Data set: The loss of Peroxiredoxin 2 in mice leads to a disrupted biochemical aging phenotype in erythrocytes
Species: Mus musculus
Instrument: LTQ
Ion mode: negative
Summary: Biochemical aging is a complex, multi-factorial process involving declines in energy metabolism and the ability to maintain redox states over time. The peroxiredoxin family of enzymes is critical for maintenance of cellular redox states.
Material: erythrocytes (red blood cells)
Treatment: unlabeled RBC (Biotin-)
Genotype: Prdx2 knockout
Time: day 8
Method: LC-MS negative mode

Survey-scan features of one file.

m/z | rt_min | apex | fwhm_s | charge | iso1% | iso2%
229.0 | 4.37 | 2.6e4 | 13 | 1 | 15 | -
259.2 | 4.38 | 1.9e5 | 2 | 1 | 14 | -
347.9 | 4.46 | 5.8e4 | 2 | 1 | 15 | 4
106.4 | 4.53 | 2.0e4 | 7 | - | - | -
211.2 | 4.55 | 2.7e4 | 3 | - | - | -
157.2 | 4.59 | 1.3e5 | 2 | - | - | -
293.1 | 4.64 | 1.7e5 | 2 | 1 | 19 | 5
243.2 | 4.67 | 3.2e5 | 2 | 1 | 14 | 2
273.2 | 4.68 | 1.8e4 | 2 | 1 | 20 | -
305.1 | 4.72 | 4.3e4 | 2 | 1 | 20 | 6
375.0 | 4.72 | 2.4e4 | 2 | 1 | 26 | -
424.8 | 4.79 | 8.3e4 | 2 | 1 | 8 | 4
362.9 | 4.79 | 3.5e4 | 2 | - | - | -
311.1 | 4.80 | 3.3e4 | 2 | 1 | 26 | -
106.1 | 4.83 | 1.6e4 | 6 | - | - | -
313.2 | 4.85 | 2.3e4 | 2 | 1 | 26 | -
228.5 | 4.91 | 1.7e4 | 2 | - | - | -
190.3 | 4.92 | 6.9e6 | 2 | 1 | 11 | 1
381.2 | 4.92 | 3.4e4 | 2 | 1 | 20 | -
189.5 | 4.92 | 1.8e6 | 2 | - | - | -
188.5 | 4.92 | 2.0e5 | 2 | - | - | -
236.1 | 4.92 | 6.5e4 | 2 | 1 | 23 | -
257.2 | 4.92 | 2.6e4 | 2 | - | - | -
287.2 | 4.92 | 2.3e4 | 2 | 1 | 29 | 12
187.4 | 4.92 | 2.1e4 | 2 | - | - | -
235.2 | 4.93 | 1.6e4 | 2 | - | - | -
106.4 | 4.94 | 3.0e4 | 8 | - | - | -
171.2 | 4.95 | 7.0e4 | 3 | - | - | -
297.2 | 4.95 | 6.5e4 | 2 | 1 | 19 | 6
645.0 | 5.00 | 3.6e4 | 2 | 1 | 52 | 8
339.2 | 5.00 | 1.6e4 | 2 | 1 | 33 | -
474.7 | 5.01 | 7.5e4 | 2 | 1 | 8 | -
412.9 | 5.01 | 3.0e4 | 2 | - | - | -
257.3 | 5.04 | 2.2e4 | 2 | 1 | 30 | -
211.2 | 5.05 | 1.9e4 | 2 | - | - | -
279.2 | 5.07 | 6.8e4 | 2 | 1 | 24 | -
271.2 | 5.07 | 4.6e4 | 2 | 1 | 19 | -
330.3 | 5.07 | 2.0e4 | 2 | - | - | -
377.6 | 5.07 | 1.9e4 | 4 | - | - | -
299.2 | 5.08 | 1.9e4 | 2 | - | - | -
339.2 | 5.08 | 6.5e4 | 2 | - | - | -
277.2 | 5.12 | 4.1e5 | 2 | 1 | 17 | -
338.7 | 5.12 | 1.7e5 | 2 | 1 | 17 | -
194.2 | 5.12 | 3.9e4 | 2 | - | - | -
353.3 | 5.12 | 1.6e4 | 2 | 1 | 26 | -
149.2 | 5.13 | 4.9e4 | 2 | - | - | -
249.2 | 5.14 | 1.1e5 | 2 | 1 | 16 | -
301.0 | 5.14 | 1.7e4 | 3 | 1 | 29 | -
263.2 | 5.14 | 1.6e4 | 2 | - | - | -
742.2 | 5.15 | 8.4e4 | 2 | 1 | 38 | 18
389.7 | 5.15 | 1.7e4 | 1 | 1 | 30 | -
370.6 | 5.15 | 1.6e4 | 3 | 1 | 28 | -
362.8 | 5.16 | 2.6e4 | 2 | - | - | -
367.3 | 5.17 | 3.9e4 | 4 | - | - | -
402.2 | 5.20 | 1.9e4 | 3 | - | - | -
222.3 | 5.20 | 2.4e4 | 2 | - | - | -
381.3 | 5.21 | 2.1e5 | 2 | 1 | 27 | 5
199.2 | 5.22 | 2.7e5 | 2 | 1 | 19 | -
646.1 | 5.23 | 2.8e5 | 2 | 1 | 38 | 9
632.2 | 5.23 | 4.8e4 | 2 | 1 | 47 | 8
322.5 | 5.23 | 4.2e4 | 2 | 1 | 14 | -
644.2 | 5.23 | 2.3e4 | 2 | - | - | -
569.1 | 5.23 | 1.8e4 | 2 | 1 | 36 | 13
269.3 | 5.24 | 3.0e4 | 12 | - | - | -
315.4 | 5.24 | 2.2e4 | 2 | - | - | -
456.6 | 5.25 | 1.9e5 | 2 | 1 | 22 | 4
412.9 | 5.25 | 4.8e4 | 3 | 1 | 27 | -
395.4 | 5.25 | 3.2e4 | 3 | 1 | 27 | -
326.4 | 5.25 | 1.8e4 | 2 | - | - | -
760.4 | 5.25 | 1.6e4 | 2 | 1 | 38 | -
455.6 | 5.26 | 5.3e4 | 2 | - | - | -
265.2 | 5.26 | 3.8e4 | 1 | 1 | 17 | -
584.1 | 5.26 | 2.6e4 | 5 | 1 | 32 | -
417.2 | 5.26 | 2.2e4 | 3 | 1 | 35 | 20
297.3 | 5.26 | 8.2e4 | 3 | 1 | 24 | -
296.4 | 5.26 | 4.5e4 | 2 | - | - | -
598.0 | 5.26 | 2.7e4 | 4 | 1 | 40 | -
250.4 | 5.26 | 2.1e4 | 3 | - | - | -
792.1 | 5.26 | 1.6e4 | 3 | - | - | -
225.2 | 5.27 | 2.4e4 | 2 | 1 | 23 | -
561.3 | 5.28 | 4.4e4 | 2 | 1 | 25 | -
273.1 | 5.28 | 1.8e4 | 3 | - | - | -
213.2 | 5.29 | 3.0e7 | 2 | 1 | 14 | 1
426.9 | 5.29 | 1.3e6 | 1 | 1 | 30 | 3
258.8 | 5.29 | 3.1e5 | 3 | 1 | 9 | 4
426.1 | 5.29 | 2.9e5 | 1 | - | - | -
328.2 | 5.29 | 5.1e4 | 2 | - | - | -
532.1 | 5.29 | 5.0e4 | 2 | - | - | -
274.3 | 5.29 | 4.1e4 | 4 | - | - | -
329.2 | 5.29 | 2.9e4 | 3 | - | - | -
597.4 | 5.29 | 2.5e4 | 3 | - | - | -
901.8 | 5.29 | 2.5e4 | 3 | - | - | -
407.3 | 5.29 | 2.3e4 | 2 | - | - | -
866.0 | 5.29 | 2.2e4 | 3 | - | - | -
858.7 | 5.29 | 2.0e4 | 2 | - | - | -
439.3 | 5.29 | 1.7e4 | 4 | - | - | -
303.3 | 5.29 | 1.7e4 | 2 | - | - | -
370.5 | 5.29 | 1.6e4 | 2 | - | - | -
469.3 | 5.29 | 1.6e4 | 2 | - | - | -
409.3 | 5.29 | 4.8e4 | 3 | 1 | 33 | -
870.3 | 5.29 | 2.3e4 | 2 | 1 | 55 | -
304.7 | 5.29 | 1.9e4 | 2 | - | - | -
338.8 | 5.30 | 9.2e4 | 4 | - | - | -
299.3 | 5.30 | 7.8e4 | 2 | 1 | 28 | -
833.0 | 5.30 | 4.1e4 | 5 | - | - | -
310.5 | 5.30 | 4.0e4 | 2 | - | - | -
347.3 | 5.30 | 1.9e4 | 2 | - | - | -
447.6 | 5.30 | 1.9e4 | 2 | - | - | -
359.3 | 5.31 | 3.6e4 | 2 | 1 | 20 | 27
399.2 | 5.31 | 2.8e4 | 2 | 1 | 41 | -
460.7 | 5.31 | 2.3e4 | 3 | 1 | 38 | -
311.3 | 5.32 | 1.7e5 | 2 | 1 | 21 | 12
385.1 | 5.32 | 4.4e4 | 3 | 1 | 27 | -
372.1 | 5.32 | 1.9e4 | 3 | - | - | -
372.7 | 5.33 | 6.7e4 | 2 | 1 | 16 | 14
324.4 | 5.33 | 2.1e4 | 2 | - | - | -
254.4 | 5.34 | 1.3e7 | 2 | 1 | 14 | 2
509.3 | 5.34 | 3.7e5 | 1 | 1 | 32 | 4
508.3 | 5.34 | 2.5e5 | 1 | - | - | -
300.2 | 5.34 | 1.2e5 | 2 | - | - | -
507.4 | 5.34 | 9.6e4 | 1 | - | - | -
299.3 | 5.34 | 7.8e4 | 2 | - | - | -
421.1 | 5.34 | 3.9e4 | 2 | 1 | 12 | -
239.3 | 5.34 | 2.9e4 | 2 | - | - | -
468.0 | 5.34 | 2.5e4 | 1 | 1 | 35 | -
314.3 | 5.34 | 2.0e4 | 2 | - | - | -
351.4 | 5.34 | 1.9e4 | 2 | - | - | -
376.2 | 5.34 | 1.8e4 | 3 | - | - | -
253.5 | 5.35 | 3.9e6 | 1 | - | - | -
252.5 | 5.35 | 6.9e5 | 2 | - | - | -
251.5 | 5.35 | 1.4e5 | 1 | - | - | -
250.5 | 5.35 | 3.6e4 | 2 | - | - | -
834.8 | 5.35 | 2.6e4 | 2 | - | - | -
298.4 | 5.35 | 1.7e4 | 2 | - | - | -
227.3 | 5.35 | 1.2e6 | 2 | 1 | 16 | 2
291.3 | 5.35 | 7.3e4 | 2 | 1 | 30 | -
818.1 | 5.35 | 6.3e4 | 20 | - | - | -
249.4 | 5.35 | 1.8e4 | 3 | - | - | -
338.4 | 5.35 | 1.6e4 | 3 | - | - | -
352.8 | 5.36 | 6.7e4 | 4 | - | - | -
277.2 | 5.36 | 1.9e5 | 2 | 1 | 26 | -
301.3 | 5.36 | 9.9e4 | 2 | 1 | 25 | -
325.2 | 5.38 | 2.1e5 | 2 | 1 | 22 | -
568.2 | 5.38 | 1.6e5 | 2 | 1 | 33 | 9
386.7 | 5.38 | 8.0e4 | 2 | 1 | 17 | -
293.3 | 5.38 | 3.6e4 | 3 | - | - | -
544.2 | 5.38 | 3.2e5 | 2 | 1 | 30 | 6
175.1 | 5.38 | 2.0e4 | 19 | - | - | -
354.9 | 5.38 | 1.6e4 | 4 | - | - | -
619.4 | 5.39 | 9.9e4 | 1 | 1 | 39 | -
819.2 | 5.39 | 3.2e4 | 20 | - | - | -
832.3 | 5.40 | 5.3e4 | 5 | - | - | -
555.4 | 5.40 | 2.4e4 | 2 | 1 | 25 | -
366.8 | 5.40 | 6.1e4 | 2 | 1 | 20 | 14
271.3 | 5.40 | 4.9e4 | 1 | 1 | 22 | -
270.4 | 5.40 | 3.5e4 | 2 | - | - | -
531.4 | 5.40 | 1.8e4 | 1 | - | - | -
241.3 | 5.41 | 6.2e5 | 3 | 1 | 20 | 3
327.2 | 5.41 | 2.8e5 | 2 | 1 | 23 | -
833.0 | 5.41 | 4.8e4 | 2 | - | - | -
481.3 | 5.42 | 2.6e5 | 1 | 1 | 31 | 7
343.2 | 5.42 | 1.9e4 | 3 | - | - | -
303.3 | 5.43 | 1.1e6 | 1 | 1 | 20 | 6
279.3 | 5.43 | 1.0e6 | 1 | 1 | 18 | -
401.0 | 5.43 | 2.3e4 | 4 | - | - | -
349.2 | 5.43 | 2.3e4 | 1 | - | - | -
394.2 | 5.43 | 2.2e4 | 1 | - | - | -
582.8 | 5.43 | 2.0e4 | 2 | - | - | -
810.5 | 5.43 | 1.9e4 | 11 | - | - | -
558.6 | 5.43 | 1.8e4 | 3 | - | - | -
348.5 | 5.43 | 1.7e4 | 2 | - | - | -
339.2 | 5.43 | 9.4e4 | 2 | 1 | 27 | -
400.7 | 5.43 | 3.0e4 | 5 | - | - | -
330.6 | 5.44 | 4.2e4 | 5 | - | - | -
570.2 | 5.44 | 3.0e4 | 3 | 1 | 39 | -
267.3 | 5.44 | 6.9e4 | 3 | 1 | 21 | -
496.2 | 5.44 | 3.0e4 | 2 | 1 | 32 | -
329.3 | 5.45 | 9.8e4 | 2 | - | - | -
380.8 | 5.45 | 2.3e4 | 2 | - | - | -
113.1 | 5.46 | 2.9e4 | 82 | - | - | -
378.3 | 5.46 | 1.9e4 | 3 | - | - | -
286.5 | 5.46 | 7.8e5 | 2 | 1 | 15 | -
489.3 | 5.46 | 1.7e5 | 2 | - | - | -
285.5 | 5.46 | 1.7e5 | 2 | - | - | -
288.9 | 5.46 | 3.3e4 | 2 | - | - | -
305.3 | 5.47 | 1.1e5 | 2 | 1 | 24 | -
522.2 | 5.47 | 5.2e4 | 1 | 1 | 25 | -
221.3 | 5.47 | 3.9e4 | 2 | - | - | -
229.3 | 5.47 | 3.0e4 | 2 | - | - | -
491.3 | 5.47 | 1.8e4 | 4 | - | - | -
510.9 | 5.48 | 6.1e5 | 1 | 1 | 21 | 6
509.9 | 5.48 | 9.7e4 | 1 | - | - | -
572.3 | 5.48 | 2.7e4 | 2 | - | - | -
106.0 | 5.48 | 2.7e4 | 3 | - | - | -
542.1 | 5.48 | 2.5e4 | 2 | 1 | 25 | -
818.9 | 5.48 | 1.8e4 | 3 | - | - | -
402.3 | 5.48 | 1.6e4 | 4 | - | - | -
255.3 | 5.49 | 1.0e7 | 2 | 1 | 17 | 2
473.3 | 5.49 | 9.9e5 | 2 | 1 | 32 | 4
534.8 | 5.49 | 1.4e5 | 2 | - | - | -
778.4 | 5.49 | 4.7e4 | 2 | 1 | 77 | -
509.4 | 5.49 | 4.5e4 | 3 | - | - | -
302.0 | 5.49 | 3.2e4 | 3 | - | - | -
569.3 | 5.49 | 2.7e4 | 2 | - | - | -
134.2 | 5.49 | 2.0e4 | 78 | - | - | -
568.2 | 5.49 | 4.2e4 | 4 | - | - | -
598.0 | 5.50 | 5.5e5 | 3 | 1 | 29 | 7
584.1 | 5.50 | 3.0e5 | 3 | 1 | 33 | 8
597.4 | 5.50 | 9.3e4 | 4 | - | - | -
395.5 | 5.50 | 3.1e4 | 4 | - | - | -
558.2 | 5.50 | 2.6e4 | 4 | - | - | -
560.5 | 5.50 | 1.8e4 | 8 | - | - | -
232.3 | 5.50 | 7.9e4 | 2 | 1 | 22 | 9
326.7 | 5.50 | 3.4e4 | 2 | - | - | -
281.3 | 5.51 | 2.9e6 | 2 | 1 | 19 | -
833.6 | 5.51 | 7.8e4 | 10 | - | - | -
562.8 | 5.51 | 5.2e4 | 1 | 1 | 41 | 25
846.0 | 5.51 | 1.7e4 | 2 | - | - | -
327.3 | 5.52 | 2.3e4 | 3 | - | - | -
423.2 | 5.52 | 1.7e4 | 3 | - | - | -
331.3 | 5.53 | 3.5e5 | 2 | 1 | 25 | 8
269.3 | 5.53 | 3.0e5 | 2 | - | - | -
302.6 | 5.53 | 3.4e5 | 2 | 1 | 26 | 3
301.6 | 5.53 | 9.2e4 | 2 | - | - | -
299.4 | 5.53 | 2.7e4 | 2 | - | - | -
351.3 | 5.54 | 1.1e5 | 3 | 1 | 30 | 11
198.1 | 5.54 | 4.5e4 | 64 | - | - | -
246.3 | 5.54 | 3.0e4 | 2 | - | - | -
862.2 | 5.54 | 1.6e4 | 7 | - | - | -
819.3 | 5.55 | 2.2e4 | 2 | - | - | -
307.3 | 5.55 | 1.1e5 | 2 | 1 | 23 | -
270.3 | 5.55 | 6.1e4 | 2 | - | - | -
248.3 | 5.56 | 8.4e4 | 2 | 1 | 20 | 8
461.4 | 5.56 | 2.4e4 | 4 | 1 | 32 | -
405.5 | 5.56 | 1.9e4 | 5 | - | - | -
760.6 | 5.56 | 1.8e4 | 6 | - | - | -
406.5 | 5.57 | 1.6e4 | 12 | - | - | -
524.3 | 5.57 | 7.6e4 | 2 | 1 | 29 | 6
295.4 | 5.57 | 3.3e4 | 3 | - | - | -
559.5 | 5.57 | 3.3e4 | 10 | - | - | -
884.0 | 5.57 | 1.7e4 | 10 | - | - | -
205.2 | 5.58 | 4.7e5 | 2 | 1 | 16 | -
500.3 | 5.58 | 1.6e5 | 2 | 1 | 29 | -
339.3 | 5.58 | 3.0e4 | 2 | 1 | 25 | -
314.5 | 5.58 | 2.7e4 | 2 | - | - | -
346.4 | 5.59 | 6.2e4 | 11 | - | - | -
873.5 | 5.59 | 4.8e4 | 10 | - | - | -
357.3 | 5.59 | 2.7e4 | 2 | - | - | -
759.6 | 5.59 | 2.5e4 | 6 | - | - | -
445.4 | 5.59 | 1.0e5 | 11 | - | - | -
599.4 | 5.59 | 2.8e4 | 2 | - | - | -
151.1 | 5.59 | 2.2e4 | 37 | - | - | -
830.9 | 5.59 | 1.9e4 | 3 | - | - | -
163.2 | 5.60 | 4.4e4 | 72 | - | - | -
860.2 | 5.60 | 2.9e4 | 7 | 1 | 67 | -
372.8 | 5.60 | 2.0e4 | 10 | - | - | -
665.6 | 5.61 | 2.7e4 | 3 | - | - | -
881.9 | 5.61 | 2.3e4 | 5 | - | - | -
670.4 | 5.61 | 1.6e4 | 3 | - | - | -
441.5 | 5.61 | 1.6e4 | 5 | - | - | -
318.6 | 5.61 | 2.9e7 | 2 | 1 | 20 | 2
660.1 | 5.61 | 3.9e4 | 2 | - | - | -
379.3 | 5.61 | 3.7e4 | 2 | - | - | -
650.6 | 5.61 | 3.5e4 | 2 | 1 | 26 | -
664.3 | 5.61 | 3.2e4 | 3 | - | - | -
819.6 | 5.61 | 2.9e4 | 2 | - | - | -
659.1 | 5.61 | 2.8e4 | 2 | - | - | -
378.7 | 5.61 | 2.4e4 | 2 | - | - | -
528.3 | 5.61 | 2.3e4 | 1 | - | - | -
443.4 | 5.61 | 2.3e4 | 2 | - | - | -
410.3 | 5.61 | 2.2e4 | 3 | - | - | -
128.2 | 5.61 | 2.1e4 | 3 | - | - | -
573.0 | 5.61 | 1.9e4 | 2 | - | - | -
483.3 | 5.61 | 1.6e4 | 2 | - | - | -
317.8 | 5.62 | 8.0e6 | 2 | - | - | -
637.5 | 5.62 | 5.0e6 | 2 | 1 | 28 | 7
636.5 | 5.62 | 2.3e6 | 2 | - | - | -
635.6 | 5.62 | 1.1e6 | 3 | - | - | -
316.8 | 5.62 | 1.1e6 | 3 | - | - | -
364.3 | 5.62 | 5.0e5 | 2 | 1 | 20 | 4
363.4 | 5.62 | 2.3e5 | 2 | - | - | -
634.6 | 5.62 | 1.6e5 | 2 | - | - | -
315.6 | 5.62 | 8.4e4 | 3 | - | - | -
532.2 | 5.62 | 5.8e4 | 2 | 1 | 32 | -
362.4 | 5.62 | 4.8e4 | 3 | - | - | -
661.1 | 5.62 | 3.6e4 | 1 | - | - | -
764.5 | 5.62 | 3.6e4 | 2 | - | - | -
431.1 | 5.62 | 3.4e4 | 3 | 1 | 28 | -
135.1 | 5.62 | 3.0e4 | 90 | - | - | -
877.6 | 5.62 | 2.5e4 | 2 | - | - | -
439.6 | 5.62 | 2.4e4 | 3 | - | - | -
718.5 | 5.62 | 2.3e4 | 4 | - | - | -
438.6 | 5.62 | 2.2e4 | 2 | - | - | -
148.2 | 5.62 | 2.2e4 | 3 | - | - | -
355.2 | 5.62 | 2.1e4 | 3 | - | - | -
484.3 | 5.62 | 2.1e4 | 2 | - | - | -
415.3 | 5.62 | 2.0e4 | 3 | - | - | -
531.3 | 5.62 | 2.0e4 | 2 | - | - | -
742.3 | 5.62 | 1.9e4 | 1 | - | - | -
408.3 | 5.62 | 1.8e4 | 2 | - | - | -
485.4 | 5.62 | 1.7e4 | 2 | - | - | -
448.3 | 5.62 | 1.6e4 | 2 | - | - | -
504.6 | 5.62 | 1.6e4 | 2 | - | - | -
500.3 | 5.62 | 2.4e5 | 1 | 1 | 36 | 8
106.4 | 5.62 | 5.6e4 | 5 | - | - | -
416.3 | 5.62 | 4.9e4 | 2 | 1 | 37 | -
314.5 | 5.62 | 3.1e4 | 2 | - | - | -
573.8 | 5.62 | 2.6e4 | 2 | 1 | 21 | -
482.5 | 5.62 | 2.3e4 | 2 | - | - | -
175.1 | 5.62 | 2.2e4 | 35 | - | - | -
480.5 | 5.62 | 1.7e4 | 2 | - | - | -
187.2 | 5.62 | 1.6e4 | 10 | - | - | -
602.4 | 5.63 | 1.5e5 | 2 | 1 | 47 | 13
835.4 | 5.63 | 7.6e4 | 9 | - | - | -
601.4 | 5.63 | 4.2e4 | 2 | - | - | -
821.3 | 5.63 | 2.9e4 | 9 | 1 | 50 | -
280.4 | 5.63 | 2.2e4 | 18 | - | - | -
252.5 | 5.63 | 2.0e4 | 3 | - | - | -
722.4 | 5.63 | 2.0e4 | 2 | 1 | 55 | -
301.2 | 5.63 | 1.9e4 | 6 | - | - | -
150.2 | 5.63 | 1.8e4 | 8 | - | - | -
474.4 | 5.63 | 1.6e4 | 2 | - | - | -
602.1 | 5.64 | 3.1e5 | 3 | 1 | 23 | 5
566.6 | 5.64 | 4.8e4 | 4 | - | - | -
600.3 | 5.64 | 3.0e4 | 4 | - | - | -
406.5 | 5.64 | 2.1e4 | 6 | - | - | -
283.3 | 5.64 | 7.1e6 | 2 | 1 | 18 | 2
568.0 | 5.64 | 1.2e5 | 1 | - | - | -
329.0 | 5.64 | 1.1e5 | 2 | - | - | -
476.4 | 5.64 | 3.4e4 | 2 | 1 | 27 | 18
328.4 | 5.64 | 2.3e4 | 3 | - | - | -
468.7 | 5.64 | 2.0e4 | 2 | - | - | -
380.6 | 5.64 | 1.9e4 | 3 | - | - | -
506.7 | 5.64 | 1.7e4 | 2 | - | - | -
833.7 | 5.65 | 1.1e5 | 7 | - | - | -
847.5 | 5.65 | 2.0e4 | 12 | - | - | -
469.3 | 5.65 | 1.6e4 | 2 | - | - | -
349.3 | 5.66 | 1.8e4 | 2 | - | - | -
331.3 | 5.67 | 1.7e5 | 33 | - | - | -
373.1 | 5.67 | 2.0e4 | 7 | - | - | -
856.8 | 5.67 | 1.8e4 | 2 | - | - | -
526.3 | 5.67 | 1.8e4 | 2 | - | - | -
834.4 | 5.68 | 1.5e5 | 9 | - | - | -
309.4 | 5.68 | 8.5e4 | 2 | 1 | 28 | -
820.2 | 5.68 | 4.6e4 | 12 | - | - | -
441.5 | 5.68 | 2.3e4 | 2 | - | - | -
359.4 | 5.68 | 1.9e4 | 3 | - | - | -
325.4 | 5.68 | 1.6e4 | 10 | - | - | -
453.3 | 5.70 | 2.7e4 | 2 | 1 | 41 | -
496.3 | 5.70 | 2.6e4 | 2 | - | - | -
514.6 | 5.70 | 1.9e4 | 3 | 1 | 36 | -
496.9 | 5.70 | 4.1e4 | 3 | - | - | -
836.4 | 5.72 | 2.8e4 | 9 | - | - | -
106.5 | 5.72 | 4.5e4 | 3 | - | - | -
172.3 | 5.72 | 3.6e4 | 54 | - | - | -
334.6 | 5.72 | 3.0e4 | 2 | - | - | -
219.3 | 5.73 | 1.6e5 | 3 | 1 | 17 | -
478.3 | 5.73 | 2.8e4 | 2 | 1 | 44 | -
355.1 | 5.73 | 2.4e4 | 3 | - | - | -
355.3 | 5.74 | 2.6e4 | 3 | 1 | 36 | -
330.7 | 5.74 | 2.4e4 | 4 | - | - | -
528.3 | 5.74 | 5.2e4 | 2 | 1 | 23 | -
855.4 | 5.74 | 1.8e4 | 5 | - | - | -
617.9 | 5.75 | 3.3e4 | 3 | 1 | 49 | -
423.4 | 5.75 | 2.2e4 | 11 | - | - | -
604.0 | 5.75 | 1.9e4 | 2 | - | - | -
567.7 | 5.75 | 1.6e4 | 5 | - | - | -
452.3 | 5.76 | 3.8e4 | 2 | 1 | 44 | -
293.3 | 5.76 | 2.3e4 | 2 | - | - | -
856.1 | 5.76 | 4.4e4 | 6 | - | - | -
838.5 | 5.76 | 1.6e4 | 9 | 1 | 68 | -
594.0 | 5.77 | 4.8e4 | 2 | - | - | -
580.1 | 5.77 | 2.9e4 | 2 | 1 | 25 | -
245.3 | 5.78 | 3.5e4 | 2 | 1 | 22 | -
810.4 | 5.78 | 2.1e5 | 8 | - | - | -
446.5 | 5.78 | 5.4e4 | 38 | - | - | -
559.5 | 5.78 | 4.0e4 | 38 | - | - | -
404.4 | 5.78 | 3.7e4 | 44 | - | - | -
517.5 | 5.78 | 1.9e4 | 23 | - | - | -
859.5 | 5.78 | 1.7e4 | 3 | - | - | -
329.2 | 5.79 | 3.0e4 | 5 | - | - | -
443.3 | 5.79 | 2.2e4 | 4 | 1 | 43 | -
842.1 | 5.80 | 2.6e4 | 18 | - | - | -
478.3 | 5.80 | 7.3e4 | 2 | 1 | 31 | 12
762.9 | 5.80 | 1.9e4 | 4 | - | - | -
345.4 | 5.81 | 2.7e5 | 38 | - | - | -
811.4 | 5.81 | 1.1e5 | 8 | 1 | 31 | -
855.9 | 5.81 | 4.9e4 | 9 | - | - | -
618.0 | 5.82 | 8.1e4 | 2 | 1 | 35 | -
604.0 | 5.82 | 4.3e4 | 2 | 1 | 36 | 19
528.4 | 5.82 | 2.5e4 | 2 | 1 | 29 | -
710.9 | 5.82 | 4.7e4 | 2 | 1 | 46 | -
776.2 | 5.82 | 2.1e4 | 5 | - | - | -
447.5 | 5.83 | 2.5e4 | 38 | - | - | -
405.5 | 5.83 | 1.9e4 | 31 | - | - | -
857.0 | 5.84 | 3.2e4 | 12 | - | - | -
594.0 | 5.84 | 8.2e4 | 2 | 1 | 39 | 12
580.0 | 5.84 | 5.0e4 | 2 | 1 | 29 | 15
350.6 | 5.85 | 7.2e4 | 2 | 1 | 31 | 12
760.6 | 5.85 | 2.5e4 | 30 | - | - | -
